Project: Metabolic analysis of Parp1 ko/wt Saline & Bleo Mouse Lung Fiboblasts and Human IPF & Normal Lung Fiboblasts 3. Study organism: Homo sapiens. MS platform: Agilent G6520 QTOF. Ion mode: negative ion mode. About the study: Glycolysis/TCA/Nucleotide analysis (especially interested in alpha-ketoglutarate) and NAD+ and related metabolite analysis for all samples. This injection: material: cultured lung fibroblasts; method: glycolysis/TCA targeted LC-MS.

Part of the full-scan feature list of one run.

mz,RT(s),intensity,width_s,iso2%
194.907,935,7.1e2,11,-
152.933,935,5.7e2,10,-
581.956,936,6.2e2,26,-
285.095,936,5.8e2,11,-
287.912,936,5.7e2,18,-
96.969,937,8.6e2,20,-
513.294,937,6.4e2,20,-
227.199,938,7.8e2,39,-
234.921,939,8.8e2,29,-
130.087,940,1.0e3,81,-
197.806,940,7.0e2,23,-
152.937,940,6.6e2,27,-
310.896,940,6.2e2,5,-
857.967,941,1.1e3,14,-
116.966,944,1.0e3,8,-
234.923,944,9.8e2,19,-
171.101,945,6.2e2,12,-
94.925,945,5.8e2,15,-
261.058,946,1.3e3,70,-
292.893,946,5.7e2,11,-
958.519,947,6.5e2,20,-
245.112,947,5.7e2,16,-
209.933,948,6.5e2,54,-
364.890,948,6.3e2,29,-
194.906,950,7.4e2,8,-
325.018,951,1.3e3,63,-
145.094,951,6.8e2,14,-
195.809,951,6.7e2,19,-
174.988,952,6.4e2,23,-
489.279,953,6.1e2,23,-
755.984,954,8.4e2,14,-
253.215,954,5.9e2,11,-
174.954,955,7.1e2,17,-
487.280,956,1.0e3,9,-
171.137,957,9.6e2,16,-
261.055,958,1.0e3,9,-
132.030,958,6.8e2,19,-
193.051,958,6.7e2,22,-
978.975,958,6.4e2,23,-
250.978,958,6.2e2,25,-
160.841,958,5.9e2,40,-
807.980,959,1.1e3,8,-
197.806,961,7.4e2,50,-
268.900,961,5.9e2,61,-
445.052,962,1.2e3,15,-
984.016,962,8.9e2,8,-
345.087,962,8.2e2,53,-
199.968,964,9.4e2,14,-
193.050,964,8.0e2,6,-
174.953,964,7.9e2,9,-
310.102,965,9.0e2,14,-
303.010,965,8.8e2,11,-
1063.025,965,6.4e2,19,-
132.027,965,6.3e2,20,-
217.991,966,1.7e3,15,-
343.089,966,9.8e2,9,-
142.018,966,6.7e2,24,-
233.923,967,9.7e2,36,-
154.027,967,8.6e2,19,-
281.031,968,9.4e2,10,-
199.965,969,9.9e2,8,-
326.094,970,1.3e3,14,-
193.052,970,8.5e2,22,-
119.135,971,1.1e3,14,-
241.058,971,1.0e3,11,-
260.088,973,1.1e3,16,-
274.052,973,9.2e2,24,-
996.282,973,7.2e2,7,-
174.992,974,7.4e2,6,-
958.515,975,5.8e2,24,-
258.918,976,1.1e3,25,-
487.281,976,9.1e2,16,-
115.077,976,6.6e2,18,-
513.295,976,5.9e2,28,-
470.255,978,6.2e2,18,-
173.955,978,6.1e2,6,-
136.935,979,1.0e3,15,-
258.040,979,7.4e2,12,-
121.033,979,6.4e2,20,-
208.070,979,6.3e2,49,-
195.809,979,5.8e2,31,-
233.923,979,9.6e2,24,-
581.956,979,6.6e2,27,-
234.921,980,1.1e3,46,-
250.979,980,7.4e2,20,-
260.025,980,6.3e2,7,-
227.200,980,6.2e2,6,-
882.017,980,6.1e2,69,-
487.284,981,1.1e3,21,-
272.059,981,7.0e2,9,-
258.035,982,7.0e2,7,-
310.901,982,5.9e2,21,-
260.021,984,7.2e2,7,-
327.013,984,6.6e2,19,-
145.092,984,6.0e2,4,-
285.099,986,8.9e2,68,-
299.004,986,8.2e2,54,-
248.042,986,5.8e2,15,-
292.888,987,7.2e2,8,-
171.137,988,8.3e2,28,-
